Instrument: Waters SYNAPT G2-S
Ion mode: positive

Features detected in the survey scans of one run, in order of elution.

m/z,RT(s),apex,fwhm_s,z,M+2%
288.927,157,1.4e2,10,-,-
155.153,157,1.1e2,15,-,-
259.869,157,9.8e1,11,-,-
286.888,157,9.0e1,13,-,-
146.960,157,7.8e1,7,-,-
282.050,158,1.8e2,38,-,-
302.896,158,1.3e2,13,-,-
114.967,158,1.2e2,8,-,-
246.887,158,1.1e2,14,-,-
178.922,158,9.4e1,7,-,-
172.921,158,8.7e1,17,-,-
172.986,159,2.2e2,10,-,-
254.868,159,1.8e2,15,-,-
186.185,159,1.0e2,17,-,-
203.016,159,9.8e1,16,-,-
216.922,161,1.5e2,34,-,-
198.916,161,1.5e2,19,-,-
150.967,161,1.1e2,13,-,-
190.872,161,1.1e2,10,-,-
183.195,161,1.0e2,14,-,-
176.913,161,9.7e1,7,-,-
278.905,161,9.6e1,6,-,-
138.966,162,1.8e2,12,-,-
114.948,162,1.4e2,75,-,-
135.942,162,1.1e2,41,-,-
220.933,162,1.0e2,15,-,-
172.953,163,2.0e2,25,-,-
220.936,163,1.7e2,20,-,-
246.110,163,8.9e1,13,-,-
297.082,164,1.9e2,12,-,-
371.101,164,1.4e2,15,-,-
278.833,164,1.0e2,21,-,-
145.101,164,1.0e2,12,-,-
228.876,165,1.8e2,8,-,-
230.957,165,1.8e2,103,-,-
172.992,165,1.7e2,19,-,-
227.177,165,1.5e2,18,-,-
184.939,165,1.5e2,7,-,-
274.883,165,1.2e2,13,-,-
215.932,165,1.1e2,18,-,-
172.862,165,1.1e2,22,-,-
224.929,165,9.8e1,8,-,-
292.888,166,1.3e2,12,-,-
141.071,166,9.6e1,18,-,-
114.969,166,9.1e1,10,-,-
208.882,166,9.1e1,20,-,-
250.900,166,8.4e1,6,-,-
264.896,166,7.5e1,19,-,-
217.103,167,1.8e2,46,-,-
175.130,167,1.1e2,15,-,-
258.897,167,9.9e1,10,-,-
195.119,167,8.9e1,5,-,-
210.970,167,8.3e1,10,-,-
180.906,168,1.4e2,9,-,-
102.970,168,7.8e1,14,-,-
252.144,170,1.8e2,16,-,-
119.087,170,1.6e2,42,-,-
178.952,170,1.2e2,8,-,-
212.902,170,1.2e2,6,-,-
213.160,170,1.1e2,9,-,-
276.894,170,9.9e1,12,-,-
256.901,170,9.3e1,10,-,-
132.903,170,7.8e1,15,-,-
174.950,171,1.5e2,27,-,-
164.932,171,1.4e2,23,-,-
318.868,171,1.4e2,54,-,-
224.918,171,1.2e2,7,-,-
228.945,171,1.2e2,25,-,-
102.948,171,1.1e2,21,-,-
242.922,171,1.0e2,27,-,-
148.965,171,1.0e2,14,-,-
212.946,171,1.0e2,9,-,-
234.907,171,9.7e1,5,-,-
193.907,171,9.2e1,25,-,-
183.911,171,9.2e1,16,-,-
174.935,171,8.9e1,8,-,-
236.946,172,1.6e2,21,-,-
114.966,172,1.5e2,19,-,-
171.012,172,1.1e2,8,-,-
187.001,172,1.0e2,17,-,-
286.893,172,8.9e1,12,-,-
146.958,172,7.9e1,15,-,-
284.893,173,1.7e2,17,-,-
296.845,173,1.6e2,30,-,-
112.053,173,1.2e2,21,-,-
208.956,173,1.2e2,18,-,-
268.922,173,1.2e2,40,-,-
164.967,173,1.1e2,9,-,-
188.934,173,1.0e2,18,-,-
276.907,174,2.0e2,68,-,-
210.948,174,1.4e2,7,-,-
104.963,174,1.2e2,26,-,-
192.982,174,1.2e2,13,-,-
166.929,174,1.1e2,17,-,-
246.109,174,1.0e2,7,-,-
195.911,174,1.0e2,20,-,-
248.940,174,9.4e1,10,-,-
172.923,174,9.0e1,11,-,-
174.900,175,1.9e2,56,-,-
164.915,175,1.4e2,23,-,-
136.922,175,1.3e2,85,-,-
216.925,175,1.2e2,14,-,-
176.964,175,1.0e2,14,-,-
133.979,175,1.0e2,16,-,-
211.939,175,9.9e1,14,-,-
156.946,175,9.4e1,12,-,-
224.964,176,1.4e2,15,-,-
355.073,176,1.4e2,9,-,-
160.974,176,1.4e2,26,-,-
251.121,176,9.1e1,10,-,-
210.972,176,7.9e1,12,-,-
216.942,177,1.6e2,10,-,-
150.968,177,1.3e2,39,-,-
203.904,177,9.6e1,10,-,-
153.066,177,7.8e1,6,-,-
224.927,179,1.4e2,47,-,-
108.958,179,1.3e2,20,-,-
262.861,179,1.2e2,37,-,-
154.949,179,1.1e2,24,-,-
150.992,179,9.4e1,8,-,-
156.076,179,9.4e1,10,-,-
232.910,180,2.3e2,37,-,-
188.924,180,1.9e2,49,-,-
179.909,180,1.4e2,20,-,-
175.954,180,1.4e2,11,-,-
183.193,180,1.2e2,15,-,-
135.956,180,1.2e2,21,-,-
350.857,180,7.8e1,10,-,-
214.918,181,2.3e2,38,-,-
178.949,181,1.5e2,33,-,-
176.988,181,1.2e2,11,-,-
264.872,181,1.1e2,12,-,-
414.266,182,1.7e2,48,-,-
371.101,182,1.3e2,18,-,-
220.110,182,1.2e2,7,-,-
300.872,182,9.9e1,17,-,-
114.092,182,9.4e1,9,-,-
164.970,183,1.5e2,18,-,-
212.937,183,1.4e2,15,-,-
258.865,183,9.4e1,11,-,-
308.900,183,8.8e1,10,-,-
260.919,183,8.6e1,12,-,-
158.960,184,1.3e2,26,-,-
195.120,184,1.2e2,31,-,-
183.911,184,1.1e2,16,-,-
284.896,184,1.1e2,16,-,-
297.081,184,1.0e2,19,-,-
217.120,184,9.2e1,24,-,-
131.085,184,9.2e1,30,-,-
227.937,184,8.9e1,13,-,-
184.938,184,8.3e1,5,-,-
212.946,184,8.2e1,9,-,-
176.980,185,1.8e2,70,-,-
213.161,185,1.5e2,14,-,-
159.013,185,1.4e2,75,-,-
435.168,185,1.2e2,25,-,-
139.963,185,1.0e2,21,-,-
158.154,185,9.3e1,16,-,-
203.015,185,8.2e1,9,-,-
180.111,185,7.7e1,12,-,-
240.884,185,7.5e1,8,-,-
209.928,186,1.4e2,22,-,-
220.933,186,1.2e2,8,-,-
223.063,188,2.0e2,16,-,-
290.886,188,1.5e2,24,-,-
175.971,188,1.5e2,62,-,-
172.153,188,1.4e2,24,-,-
227.177,188,1.4e2,12,-,-
303.082,188,1.2e2,10,-,-
234.937,188,9.9e1,27,-,-
172.984,189,2.1e2,6,-,-
180.908,189,1.0e2,34,-,-
152.915,189,1.0e2,5,-,-
176.949,189,8.3e1,7,-,-
203.052,190,1.5e2,122,-,-
297.083,190,1.1e2,15,-,-
246.930,190,1.1e2,11,-,-
179.126,190,1.1e2,20,-,-
320.902,190,8.1e1,5,-,-
193.131,191,2.3e2,6,-,-
133.979,191,1.7e2,13,-,-
264.913,191,1.4e2,88,-,-
164.930,191,1.3e2,21,-,-
278.834,191,1.2e2,21,-,-
237.946,191,1.0e2,9,-,-
274.898,192,1.8e2,23,-,-
217.941,192,1.4e2,6,-,-
221.162,192,1.2e2,12,-,-
246.110,192,9.9e1,15,-,-
173.097,192,8.6e1,8,-,-
148.965,192,8.2e1,9,-,-
238.944,193,1.8e2,7,-,-
164.968,193,1.7e2,25,-,-
228.914,193,1.3e2,10,-,-
175.131,193,1.2e2,32,-,-
166.929,193,1.2e2,49,-,-
152.980,194,2.3e2,11,-,-
309.202,194,2.2e2,17,-,-
116.965,194,1.5e2,10,-,-
176.970,194,1.3e2,43,-,-
